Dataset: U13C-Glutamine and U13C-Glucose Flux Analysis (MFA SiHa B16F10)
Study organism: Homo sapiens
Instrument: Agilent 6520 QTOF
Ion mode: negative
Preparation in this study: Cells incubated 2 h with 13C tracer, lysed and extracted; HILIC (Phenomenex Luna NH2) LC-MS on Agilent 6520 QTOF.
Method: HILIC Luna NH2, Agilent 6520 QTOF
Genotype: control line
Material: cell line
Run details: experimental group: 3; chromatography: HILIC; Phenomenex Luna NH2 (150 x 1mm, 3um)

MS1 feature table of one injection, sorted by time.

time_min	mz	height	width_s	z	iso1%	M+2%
0.20	234.923	1.0e3	18	-	-	-
0.28	332.268	1.1e3	20	-	-	-
0.30	465.150	1.3e3	11	-	-	-
0.35	297.029	1.1e3	20	-	-	-
0.41	210.922	2.2e3	9	-	-	-
0.46	156.948	1.6e3	11	-	-	-
0.48	465.158	1.5e3	14	-	-	-
0.48	174.056	1.1e3	13	-	-	-
0.50	257.925	1.2e3	41	-	-	-
0.51	176.984	1.2e3	12	-	-	-
0.51	134.971	1.0e3	10	-	-	-
0.51	330.913	9.7e2	16	-	-	-
0.55	210.925	2.9e3	39	-	-	-
0.58	270.880	1.5e3	33	-	-	-
0.58	284.267	1.3e3	42	-	-	-
0.70	249.030	2.1e3	32	-	-	-
0.70	270.883	1.7e3	13	-	-	-
0.71	465.164	1.9e3	36	-	-	-
0.76	291.100	1.4e3	23	-	-	-
0.80	332.270	1.2e3	83	-	-	-
0.83	272.101	1.2e3	41	-	-	-
0.83	234.922	1.1e3	55	-	-	-
0.85	334.144	1.0e3	49	-	-	-
0.88	235.183	1.4e3	14	-	-	-
0.95	192.068	1.0e3	24	-	-	-
0.96	254.905	9.8e2	48	-	-	-
0.98	312.909	1.1e3	8	-	-	-
0.98	259.920	1.0e3	90	-	-	-
1.00	409.241	1.2e3	50	-	-	-
1.03	442.134	1.1e3	52	-	-	-
1.05	261.057	1.5e3	24	-	-	-
1.05	284.270	1.0e3	11	-	-	-
1.05	212.079	9.9e2	10	-	-	-
1.08	465.156	1.5e3	10	-	-	-
1.10	396.863	1.8e3	49	1	33	-
1.10	257.924	1.3e3	47	-	-	-
1.10	234.920	1.1e3	7	-	-	-
1.15	261.055	1.2e3	10	-	-	-
1.18	318.888	1.0e3	53	-	-	-
1.18	312.986	1.0e3	39	-	-	-
1.20	235.179	1.2e3	19	-	-	-
1.21	177.040	1.9e3	75	-	-	-
1.23	256.235	1.2e3	63	-	-	-
1.25	284.267	1.3e3	36	-	-	-
1.31	285.046	1.8e3	62	-	-	-
1.31	261.056	1.2e3	49	-	-	-
1.33	440.872	1.2e3	40	-	-	-
1.35	380.905	1.2e3	26	-	-	-
1.36	176.982	1.3e3	65	-	-	-
1.36	286.101	1.3e3	18	-	-	-
1.38	176.930	1.1e3	30	-	-	-
1.40	210.926	2.3e3	19	-	-	-
1.40	256.234	1.0e3	10	-	-	-
1.41	272.105	1.0e3	7	-	-	-
1.43	263.008	2.6e3	36	-	-	-
1.45	338.896	1.7e3	40	-	-	-
1.48	465.166	1.7e3	12	-	-	-
1.50	352.856	1.1e3	42	-	-	-
1.51	212.076	1.2e3	23	-	-	-
1.53	338.896	1.7e3	21	-	-	-
1.53	442.134	1.2e3	27	-	-	-
1.53	635.209	1.0e3	21	-	-	-
1.55	256.236	1.0e3	19	-	-	-
1.60	233.925	1.0e3	19	-	-	-
1.63	272.102	1.3e3	19	-	-	-
1.63	330.914	1.1e3	38	-	-	-
1.65	235.181	1.3e3	32	-	-	-
1.68	211.077	2.2e3	61	-	-	-
1.68	254.907	1.2e3	4	-	-	-
1.70	249.030	2.1e3	34	-	-	-
1.70	380.905	1.3e3	25	-	-	-
1.70	440.873	1.1e3	24	-	-	-
1.70	93.035	1.1e3	21	-	-	-
1.73	209.068	1.0e3	43	-	-	-
1.75	389.308	1.6e3	80	1	38	-
1.80	193.054	2.8e3	113	-	-	-
1.81	270.881	1.5e3	41	-	-	-
1.86	306.073	1.7e3	31	-	-	-
1.86	176.930	1.2e3	12	-	-	-
1.86	254.908	1.0e3	14	-	-	-
1.88	194.938	3.0e3	99	-	-	-
1.88	339.033	1.4e3	22	-	-	-
1.88	291.100	1.4e3	47	-	-	-
1.88	276.051	1.0e3	8	-	-	-
1.90	156.947	2.5e3	108	-	-	-
1.90	234.923	2.3e3	21	-	-	-
1.90	347.091	1.5e3	14	-	-	-
1.90	138.938	1.1e3	29	-	-	-
1.91	334.142	1.4e3	31	-	-	-
1.91	388.135	1.2e3	9	-	-	-
1.91	347.096	1.1e3	10	-	-	-
1.91	138.941	1.0e3	17	-	-	-
1.93	345.089	3.0e3	22	-	-	-
1.93	274.054	2.4e3	24	-	-	-
1.93	210.924	2.4e3	27	-	-	-
1.93	433.286	1.4e3	13	-	-	-
1.93	361.189	1.3e3	20	-	-	-
1.93	416.266	1.3e3	12	-	-	-
1.93	277.116	1.2e3	12	-	-	-
1.93	214.913	1.1e3	24	-	-	-
1.93	463.278	1.1e3	9	-	-	-
1.93	449.286	1.0e3	11	-	-	-
1.93	175.163	1.0e3	117	-	-	-
1.95	141.017	2.8e3	34	-	-	-
1.95	327.019	1.6e3	22	-	-	-
1.95	288.070	1.6e3	19	-	-	-
1.95	270.884	1.2e3	7	-	-	-
1.95	312.990	1.2e3	14	-	-	-
1.95	202.054	1.2e3	25	-	-	-
1.95	332.105	9.7e2	7	-	-	-
1.96	249.036	2.7e3	17	-	-	-
1.96	233.924	2.2e3	22	-	-	-
1.96	177.041	2.1e3	37	-	-	-
1.96	174.059	2.1e3	15	-	-	-
1.96	331.104	1.6e3	16	-	-	-
1.96	134.973	1.4e3	31	-	-	-
1.96	173.076	1.3e3	88	-	-	-
1.96	441.141	1.1e3	4	1	45	-
1.96	312.985	1.0e3	22	-	-	-
1.96	290.064	9.8e2	22	-	-	-
1.98	475.302	1.5e3	9	-	-	-
1.98	448.265	1.0e3	10	-	-	-
1.98	293.891	9.8e2	48	-	-	-
2.00	263.007	1.5e3	4	-	-	-
2.00	489.289	1.4e3	20	-	-	-
2.00	448.258	1.3e3	7	-	-	-
2.00	235.112	1.2e3	23	-	-	-
2.01	176.983	1.9e3	38	-	-	-
2.01	310.903	1.8e3	18	-	-	-
2.01	389.121	1.6e3	19	-	-	-
2.01	318.148	1.3e3	32	-	-	-
2.01	404.232	1.1e3	29	-	-	-
2.03	304.063	1.9e3	26	-	-	-
2.03	192.070	1.7e3	36	-	-	-
2.03	254.905	1.1e3	45	-	-	-
2.03	353.137	1.0e3	10	-	-	-
2.08	289.062	1.4e3	11	-	-	-
2.08	254.959	1.3e3	32	-	-	-
2.08	246.939	1.2e3	8	-	-	-
2.08	270.884	1.0e3	8	-	-	-
2.08	291.097	1.0e3	12	-	-	-
2.10	210.922	2.1e3	9	-	-	-
2.10	432.261	1.5e3	36	-	-	-
2.10	176.930	1.3e3	16	-	-	-
2.10	263.100	1.3e3	33	-	-	-
2.10	263.003	1.1e3	9	-	-	-
2.11	433.285	1.4e3	10	-	-	-
2.11	415.318	1.2e3	8	-	-	-
2.11	134.047	1.1e3	4	-	-	-
2.13	137.937	1.1e3	27	-	-	-
2.15	441.131	1.8e3	12	-	-	-
2.15	581.365	1.8e3	17	-	-	-
2.15	447.273	1.7e3	11	-	-	-
2.15	246.941	1.2e3	18	-	-	-
2.15	347.097	1.1e3	6	-	-	-
2.15	448.265	9.9e2	20	-	-	-
2.16	461.294	1.7e3	7	-	-	-
2.16	558.333	1.1e3	21	-	-	-
2.20	581.359	1.9e3	8	-	-	-
2.20	450.343	1.1e3	6	-	-	-
2.20	494.308	1.1e3	30	-	-	-
2.20	696.319	1.0e3	17	-	-	-
2.21	174.058	2.4e3	16	-	-	-
2.23	584.357	2.4e3	22	-	-	-
2.23	530.307	1.0e3	14	-	-	-
2.25	167.067	1.3e3	7	-	-	-
2.25	591.321	1.0e3	16	-	-	-
2.26	219.175	2.7e3	22	1	21	-
2.26	416.271	1.8e3	32	-	-	-
2.26	447.191	1.5e3	28	-	-	-
2.26	227.203	1.2e3	9	-	-	-
2.26	607.381	1.2e3	22	1	43	-
2.26	421.145	1.2e3	9	-	-	-
2.26	463.283	1.1e3	20	-	-	-
2.28	168.963	2.5e3	30	-	-	-
2.28	695.314	1.7e3	26	-	-	-
2.28	480.307	1.6e3	18	-	-	-
2.28	341.304	1.5e3	9	-	-	-
2.28	242.180	1.1e3	7	-	-	-
2.28	445.363	1.0e3	18	-	-	-
2.28	526.311	1.0e3	7	-	-	-
2.30	415.328	2.1e3	14	-	-	-
2.30	540.333	1.0e3	24	-	-	-
2.31	343.170	3.1e3	28	1	38	-
2.33	450.350	1.9e3	18	-	-	-
2.33	421.152	1.5e3	9	-	-	-
2.33	304.169	9.9e2	36	-	-	-
2.35	415.333	1.9e3	15	-	-	-
2.35	315.289	1.7e3	17	-	-	-
2.35	435.251	1.4e3	6	-	-	-
2.36	474.222	3.4e3	22	-	-	-
2.38	259.112	1.3e3	26	-	-	-
2.40	461.356	2.0e3	24	-	-	-
2.40	123.011	1.9e3	20	-	-	-
2.40	682.583	1.6e3	24	-	-	-
2.40	150.935	1.6e3	33	-	-	-
2.40	402.327	1.1e3	13	-	-	-
2.41	401.325	2.3e3	19	-	-	-
2.41	343.322	1.7e3	10	-	-	-
2.41	152.931	1.2e3	20	-	-	-
2.43	178.086	2.7e3	24	-	-	-
2.43	793.308	1.9e3	18	1	65	43
2.43	345.282	1.7e3	20	-	-	-
2.43	329.286	1.7e3	21	-	-	-
2.43	601.234	1.6e3	17	-	-	-
2.45	343.317	1.5e3	16	-	-	-
2.45	705.560	1.0e3	15	-	-	-
2.46	625.504	2.9e3	13	1	47	33
2.46	651.519	2.6e3	19	1	54	-
2.46	405.301	2.6e3	24	1	36	-
2.46	417.347	2.5e3	17	-	-	-
2.46	716.602	1.5e3	11	-	-	-
2.48	702.583	2.6e3	11	1	53	-
2.48	253.217	2.3e3	17	1	22	-
2.48	611.359	1.8e3	12	-	-	-
2.48	473.380	1.7e3	13	1	42	-
2.50	91.023	2.8e3	12	-	-	-
2.50	533.388	2.7e3	9	1	43	-
2.50	286.099	1.5e3	15	-	-	-
2.50	717.588	1.1e3	13	-	-	-
2.50	681.545	1.0e3	17	-	-	-
2.51	212.079	2.8e3	14	-	-	-
2.51	617.481	2.7e3	11	1	55	22
2.51	479.176	2.3e3	15	1	42	-
2.51	225.028	2.2e3	12	-	-	-
2.51	310.901	2.0e3	8	-	-	-
2.51	715.595	2.0e3	13	-	-	-
2.51	684.595	1.7e3	21	-	-	-
2.51	259.109	1.5e3	18	-	-	-
2.51	646.611	1.5e3	12	1	44	-
2.51	653.518	1.2e3	20	-	-	-
2.51	553.194	1.1e3	20	-	-	-
2.51	433.136	1.0e3	10	-	-	-
2.53	281.248	3.3e3	26	-	-	-
2.53	417.354	2.6e3	11	1	27	-
2.53	359.116	2.5e3	15	-	-	-
2.53	199.092	2.5e3	11	-	-	-
2.53	149.051	2.0e3	7	-	-	-
2.53	305.010	1.9e3	5	-	-	-
2.53	364.975	1.7e3	5	-	-	-
2.53	89.040	1.7e3	10	-	-	-
2.53	646.605	1.6e3	11	1	41	-
2.53	648.628	1.5e3	6	-	-	-
2.53	352.858	1.4e3	12	-	-	-
2.53	370.867	1.4e3	6	-	-	-
2.53	227.030	1.4e3	6	-	-	-
2.53	245.045	1.3e3	5	-	-	-
2.53	259.057	1.3e3	17	-	-	-
2.53	294.890	1.2e3	3	-	-	-
2.53	354.852	1.1e3	17	-	-	-
2.53	213.077	1.1e3	9	-	-	-
2.53	360.120	1.0e3	5	-	-	-
2.53	453.330	1.0e3	13	-	-	-
2.53	673.249	1.0e3	14	-	-	-
2.55	120.038	1.7e3	21	-	-	-
2.55	286.998	1.7e3	4	-	-	-
2.55	559.333	1.6e3	7	-	-	-
2.55	367.241	1.5e3	17	-	-	-
2.55	509.349	1.4e3	4	-	-	-
2.55	727.993	1.3e3	21	-	-	-
2.55	612.363	1.3e3	6	-	-	-
2.55	451.169	1.0e3	13	-	-	-
2.56	940.000	1.6e3	19	-	-	-
2.56	121.039	1.4e3	15	-	-	-
2.56	958.972	1.3e3	12	-	-	-
2.58	605.367	1.6e3	5	-	-	-
2.58	594.376	1.5e3	18	-	-	-
2.58	290.059	1.2e3	30	-	-	-
2.58	388.815	1.1e3	32	-	-	-
2.58	564.348	1.0e3	12	-	-	-
2.60	626.347	2.6e3	14	1	44	-
2.60	481.309	2.0e3	8	-	-	-
2.60	527.318	1.5e3	14	-	-	-
2.60	591.318	1.4e3	16	-	-	-
2.60	606.362	1.2e3	15	-	-	-
2.60	696.325	1.1e3	16	-	-	-
2.60	227.086	1.0e3	19	-	-	-
2.60	461.268	1.0e3	15	-	-	-
2.60	529.313	9.9e2	15	-	-	-
2.61	538.348	2.7e3	15	1	43	-
2.61	595.374	1.7e3	21	-	-	-
2.63	628.359	3.2e3	15	1	40	37
2.63	604.352	3.1e3	14	1	35	-
2.63	578.345	2.7e3	15	1	38	-
2.63	494.323	1.7e3	17	-	-	-
2.63	180.021	1.1e3	11	-	-	-
2.63	564.357	1.0e3	12	-	-	-
2.63	664.378	1.0e3	14	-	-	-
2.65	597.386	3.0e3	19	-	-	-
2.65	296.082	2.8e3	16	-	-	-
2.65	567.352	2.2e3	17	-	-	-
2.65	608.394	2.0e3	17	-	-	-
2.65	610.401	1.8e3	16	-	-	-
2.65	616.330	1.8e3	15	-	-	-
2.65	431.218	1.3e3	14	-	-	-
2.65	668.293	1.2e3	15	1	55	-
2.65	607.393	1.0e3	10	-	-	-
2.65	944.940	1.0e3	20	-	-	-
2.66	541.338	3.3e3	18	-	-	-
2.66	618.345	2.9e3	17	-	-	-
2.66	570.357	2.8e3	20	1	34	21
2.66	542.336	2.1e3	16	-	-	-
2.66	463.286	1.5e3	16	-	-	-
2.66	958.972	1.0e3	54	-	-	-
2.68	528.301	1.8e3	12	-	-	-
2.68	332.058	1.5e3	14	-	-	-
2.68	635.208	1.2e3	37	-	-	-
2.70	596.384	2.2e3	13	-	-	-
2.70	410.238	1.4e3	19	-	-	-
2.70	994.936	1.4e3	13	-	-	-
2.70	560.334	1.2e3	20	-	-	-
2.70	522.353	1.0e3	16	-	-	-
2.71	265.150	3.3e3	5	-	-	-
2.71	490.151	2.2e3	13	-	-	-
2.71	484.131	1.6e3	14	1	28	-
2.71	598.382	1.5e3	14	-	-	-
2.71	619.350	1.3e3	15	-	-	-
2.73	457.236	1.0e3	19	-	-	-
2.78	285.043	1.9e3	76	-	-	-
2.78	112.051	1.6e3	30	-	-	-
2.78	227.084	1.3e3	16	-	-	-
2.78	194.935	1.0e3	15	-	-	-
2.80	186.975	1.0e3	15	-	-	-
2.80	553.341	1.0e3	5	-	-	-
2.81	336.895	1.2e3	12	-	-	-
2.83	361.006	2.2e3	31	1	24	-
2.83	282.034	1.5e3	77	-	-	-
2.85	156.945	1.0e3	31	-	-	-
2.88	325.030	1.5e3	28	-	-	-
2.88	176.983	1.1e3	26	-	-	-
2.88	286.101	1.0e3	7	-	-	-
2.93	259.112	1.6e3	20	-	-	-
2.93	247.043	1.5e3	24	-	-	-
2.93	336.898	1.4e3	27	-	-	-
2.93	263.097	1.0e3	9	-	-	-
2.95	473.281	2.2e3	16	1	34	-
2.95	351.221	1.2e3	11	-	-	-
2.96	867.515	2.9e3	19	1	58	-
2.96	735.540	2.2e3	13	-	-	-
2.96	263.094	1.2e3	11	-	-	-
2.96	433.141	1.2e3	19	-	-	-
2.96	152.000	1.1e3	22	-	-	-
2.98	880.022	1.6e3	464	-	-	-
2.98	279.039	1.6e3	29	-	-	-
3.00	389.306	1.5e3	19	-	-	-
3.00	841.504	1.4e3	19	1	59	-
3.00	258.920	1.3e3	19	-	-	-
3.01	818.508	2.4e3	20	-	-	-
3.01	734.542	2.0e3	16	-	-	-
3.01	335.224	1.1e3	15	-	-	-
3.03	321.210	2.2e3	15	-	-	-
3.03	307.195	2.0e3	18	-	-	-
3.03	477.100	1.2e3	41	-	-	-
3.05	89.042	2.4e3	11	-	-	-
3.05	337.206	2.0e3	16	-	-	-
3.05	765.478	1.2e3	15	1	63	-
3.06	869.531	1.3e3	17	-	-	-
3.06	209.070	1.0e3	11	-	-	-
3.08	843.518	2.5e3	21	1	61	-
3.08	810.528	1.6e3	25	-	-	-
3.08	381.229	1.4e3	16	-	-	-
3.08	805.506	1.3e3	22	1	75	-
3.08	287.001	1.2e3	13	-	-	-
3.08	493.322	1.1e3	10	-	-	-
3.08	429.079	1.1e3	17	-	-	-
3.10	263.099	1.3e3	14	-	-	-
3.10	345.121	1.2e3	25	-	-	-
3.10	741.472	1.1e3	25	-	-	-
3.10	527.303	1.1e3	19	-	-	-
3.10	250.144	1.1e3	18	-	-	-
3.10	272.098	1.1e3	8	-	-	-
3.10	506.321	1.1e3	19	-	-	-
3.11	309.173	3.1e3	17	1	19	-
3.11	524.278	2.7e3	16	1	39	-
3.11	353.198	2.1e3	18	1	29	-
3.11	483.312	1.3e3	8	-	-	-
3.11	397.225	1.1e3	13	-	-	-
3.11	494.320	9.9e2	15	-	-	-
3.13	845.533	3.4e3	18	1	51	-
3.13	243.063	2.1e3	33	-	-	-
3.15	526.294	2.9e3	17	-	-	-
3.15	767.487	2.8e3	28	1	50	-
3.15	502.291	2.5e3	19	-	-	-
3.15	660.843	1.8e3	14	1	25	83
3.15	247.040	1.1e3	16	-	-	-
3.15	404.149	1.0e3	9	-	-	-
3.16	266.151	2.2e3	18	-	-	-
3.16	757.505	2.1e3	18	1	53	-
3.16	368.111	1.8e3	23	-	-	-
3.16	492.340	1.6e3	13	-	-	-
3.16	807.519	1.4e3	25	1	61	59
3.16	275.106	1.4e3	76	-	-	-
3.16	349.205	1.2e3	15	-	-	-
3.16	325.025	1.1e3	22	-	-	-
3.18	450.279	2.1e3	6	-	-	-
3.18	498.262	1.5e3	18	1	39	-
3.18	476.281	1.4e3	21	-	-	-
3.18	267.148	1.2e3	12	-	-	-
3.18	348.133	1.2e3	40	-	-	-
3.18	732.495	1.2e3	21	-	-	-
